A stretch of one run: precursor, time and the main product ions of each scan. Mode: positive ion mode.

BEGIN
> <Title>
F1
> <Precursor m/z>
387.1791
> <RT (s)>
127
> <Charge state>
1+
51.033[3.2]
57.080[2.1]
77.052[30.7]
78.060[4.6]
79.068[27.1]
80.071[4.0]
88.036[2.2]
91.070[12.7]
93.091[2.7]
103.073[19.3]
104.077[2.2]
105.089[100.0]
106.093[9.9]
107.101[2.2]
115.075[2.3]
END

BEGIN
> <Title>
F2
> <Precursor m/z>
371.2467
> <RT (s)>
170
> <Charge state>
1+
75.045[3.6]
116.046[3.6]
129.054[3.8]
142.058[3.1]
156.079[3.6]
157.087[31.2]
158.093[5.3]
168.076[3.0]
170.089[6.1]
181.085[7.9]
182.096[13.1]
183.094[6.3]
184.111[24.6]
185.113[4.7]
197.109[3.0]
198.128[4.9]
325.157[5.4]
339.182[100.0]
340.184[39.7]
341.188[9.3]
342.192[2.7]
343.184[3.6]
END

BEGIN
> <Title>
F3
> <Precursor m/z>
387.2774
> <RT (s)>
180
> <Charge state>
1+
157.088[41.2]
158.092[20.2]
171.101[10.7]
182.098[20.5]
184.111[56.4]
185.116[12.7]
198.126[100.0]
199.128[11.3]
297.134[9.9]
299.152[12.2]
301.157[11.0]
301.171[12.8]
313.165[23.3]
325.165[23.9]
326.174[23.5]
327.174[19.6]
328.190[12.5]
339.195[17.7]
341.198[78.2]
342.201[23.6]
355.211[42.5]
356.218[12.1]
END

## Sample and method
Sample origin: Antarctic bacteria
Mass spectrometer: Agilent QTOF
Medium: IMA
Study: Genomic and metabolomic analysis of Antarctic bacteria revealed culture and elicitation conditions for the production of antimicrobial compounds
